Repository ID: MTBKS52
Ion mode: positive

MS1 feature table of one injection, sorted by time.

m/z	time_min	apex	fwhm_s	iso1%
584.596	16.46	1.2e1	4	-
427.364	16.46	1.1e1	5	-
620.612	16.46	4.1e1	8	-
171.147	16.46	1.3e1	7	-
338.345	16.47	6.3e1	12	-
552.550	16.47	4.1e1	13	-
568.572	16.47	3.8e1	13	-
139.991	16.47	3.8e1	6	-
788.603	16.48	4.1e1	4	-
336.331	16.48	3.8e1	4	-
143.964	16.48	3.2e1	4	-
618.595	16.48	3.1e1	7	-
512.515	16.48	2.9e1	5	-
528.415	16.48	1.7e1	6	-
556.574	16.49	1.2e1	4	-
369.302	16.49	1.0e1	5	-
744.582	16.50	5.1e1	5	54
357.264	16.50	4.8e1	5	-
146.983	16.50	4.8e1	37	-
602.552	16.50	2.7e1	5	-
605.585	16.50	2.4e1	4	-
608.613	16.51	3.7e1	18	-
590.568	16.51	3.2e1	9	-
520.486	16.51	2.2e1	7	-
795.549	16.51	1.5e1	4	-
649.636	16.51	1.5e1	7	-
531.373	16.51	1.4e1	5	-
526.530	16.52	2.5e1	8	-
595.601	16.52	2.1e1	3	-
593.578	16.52	2.1e1	6	-
609.608	16.52	1.7e1	4	-
751.509	16.52	1.6e1	6	-
813.527	16.52	4.8e1	5	-
524.525	16.52	3.1e1	5	-
581.586	16.52	2.6e1	4	-
397.340	16.52	2.5e1	4	-
560.504	16.52	2.2e1	8	-
223.992	16.52	2.2e1	7	-
648.628	16.53	2.8e1	9	-
705.515	16.54	5.9e1	2	47
338.340	16.54	4.8e1	5	-
355.274	16.54	1.8e1	3	-
563.534	16.54	1.3e1	9	-
386.292	16.54	1.2e1	9	-
580.580	16.55	5.2e1	18	-
700.551	16.55	4.9e1	6	50
624.647	16.55	2.1e1	4	-
680.672	16.55	9.7e0	3	-
657.543	16.56	2.6e1	4	-
112.088	16.56	2.4e1	27	-
685.444	16.56	1.8e1	7	-
691.495	16.56	1.4e1	6	-
399.313	16.57	2.8e1	8	-
588.544	16.57	2.6e1	8	-
638.656	16.57	1.6e1	6	-
325.332	16.57	4.5e1	4	-
313.235	16.57	3.4e1	8	-
103.958	16.57	2.5e1	28	-
630.600	16.57	2.3e1	4	-
492.445	16.57	1.9e1	6	-
380.340	16.57	1.9e1	8	-
670.545	16.57	1.7e1	2	-
606.591	16.58	3.7e1	11	-
538.535	16.58	3.7e1	5	-
623.620	16.58	2.1e1	9	-
366.326	16.58	2.0e1	9	-
341.264	16.58	2.0e1	6	-
619.583	16.58	1.9e1	7	-
336.315	16.58	1.9e1	4	-
633.633	16.58	1.8e1	6	-
676.657	16.58	1.6e1	4	-
494.816	16.58	1.5e1	5	-
677.670	16.58	1.1e1	5	-
331.207	16.58	1.1e1	4	-
592.581	16.59	4.9e1	14	-
440.343	16.59	1.2e1	3	-
113.962	16.59	1.2e1	4	-
105.955	16.59	1.2e1	8	-
445.311	16.60	3.2e1	4	-
548.523	16.60	2.7e1	4	-
536.512	16.60	2.7e1	5	-
618.457	16.60	2.6e1	3	-
371.280	16.60	2.2e1	6	-
589.559	16.60	1.8e1	3	-
763.531	16.60	1.5e1	5	-
424.356	16.60	1.0e1	5	-
566.571	16.61	4.3e1	6	-
576.541	16.61	3.8e1	4	-
149.027	16.61	1.3e1	4	-
659.636	16.61	1.2e1	5	-
129.990	16.62	1.7e1	12	-
643.587	16.62	1.0e1	6	-
568.582	16.63	3.9e1	7	-
624.637	16.63	2.2e1	5	-
102.130	16.63	2.9e1	7	-
562.528	16.63	2.6e1	6	-
644.604	16.63	2.1e1	4	-
579.566	16.63	2.0e1	8	-
650.650	16.64	2.9e1	7	-
623.639	16.64	1.5e1	4	-
136.026	16.64	1.4e1	7	-
765.507	16.64	9.9e0	5	-
529.407	16.65	5.4e1	2	-
406.331	16.65	4.4e1	4	-
632.607	16.65	3.1e1	4	-
618.595	16.65	2.6e1	4	-
141.002	16.65	1.3e1	5	-
102.127	16.66	3.2e1	8	-
646.614	16.66	3.2e1	6	-
485.381	16.67	5.2e1	4	-
441.349	16.67	4.5e1	4	-
149.936	16.67	1.1e1	5	-
558.484	16.67	1.1e1	5	-
522.500	16.68	2.4e1	7	-
335.274	16.68	1.5e1	9	-
927.274	16.68	1.0e1	2	-
401.290	16.68	3.8e1	8	-
454.385	16.68	1.3e1	9	-
925.286	16.68	1.2e1	5	-
805.558	16.69	5.5e1	3	-
552.552	16.69	3.7e1	6	-
538.530	16.69	3.2e1	5	-
371.286	16.69	2.8e1	4	-
468.397	16.69	9.1e0	4	-
182.191	16.70	5.2e1	5	-
491.210	16.70	3.0e1	5	-
588.548	16.70	2.3e1	6	-
523.496	16.70	1.5e1	8	-
924.249	16.70	1.2e1	5	-
620.616	16.71	3.7e1	4	-
608.623	16.71	3.3e1	4	-
568.574	16.71	3.0e1	9	-
445.323	16.71	2.5e1	3	-
611.627	16.71	1.8e1	5	-
607.605	16.71	1.7e1	6	-
664.678	16.71	1.6e1	6	-
536.520	16.72	2.5e1	5	-
574.534	16.72	1.9e1	4	-
619.589	16.72	1.5e1	3	-
795.532	16.72	1.1e1	5	-
182.981	16.73	3.3e1	6	-
564.542	16.73	2.8e1	8	-
630.588	16.73	2.7e1	8	-
443.336	16.73	2.4e1	7	-
355.279	16.73	2.3e1	5	-
170.097	16.73	1.6e1	4	-
147.933	16.73	1.3e1	4	-
633.451	16.73	9.4e0	4	-
783.567	16.74	4.3e1	4	-
578.565	16.74	3.9e1	10	-
582.590	16.74	3.5e1	7	-
662.644	16.74	2.5e1	5	-
522.514	16.74	1.8e1	5	-
616.585	16.74	2.8e1	7	-
676.660	16.74	1.9e1	8	-
129.993	16.74	1.8e1	12	-
604.576	16.75	3.5e1	13	-
586.522	16.75	1.8e1	3	-
489.330	16.75	1.8e1	4	-
929.231	16.75	1.7e1	7	-
525.518	16.75	1.6e1	5	-
649.435	16.75	1.4e1	4	-
690.697	16.75	1.3e1	3	-
499.390	16.75	1.3e1	3	-
616.142	16.76	3.4e1	7	-
145.958	16.76	1.0e1	4	-
615.154	16.77	5.9e1	3	-
313.235	16.77	3.0e1	4	-
508.479	16.77	2.2e1	6	-
548.507	16.77	2.1e1	6	-
589.551	16.77	1.4e1	4	-
576.542	16.78	3.6e1	6	-
631.120	16.78	2.8e1	4	-
628.191	16.78	2.5e1	5	-
615.538	16.78	2.2e1	3	-
102.131	16.78	2.1e1	8	-
643.588	16.79	1.5e1	4	-
614.183	16.79	5.3e1	6	-
566.565	16.79	3.6e1	7	-
217.106	16.79	2.4e1	8	-
648.641	16.79	2.2e1	5	-
438.378	16.79	1.6e1	7	-
502.416	16.79	1.3e1	4	-
541.536	16.79	9.1e0	6	-
596.616	16.80	3.6e1	9	-
392.297	16.80	2.9e1	5	-
273.169	16.80	2.3e1	13	-
563.543	16.80	1.7e1	10	-
136.021	16.80	1.5e1	3	-
102.071	16.80	1.2e1	5	-
338.340	16.81	4.6e1	10	-
568.562	16.81	3.6e1	3	-
415.280	16.81	2.8e1	7	-
583.585	16.81	2.5e1	6	-
642.593	16.81	2.5e1	3	-
602.561	16.82	3.5e1	6	-
526.535	16.82	2.7e1	8	-
664.678	16.82	1.9e1	5	-
586.506	16.82	1.7e1	3	-
567.567	16.82	1.7e1	7	-
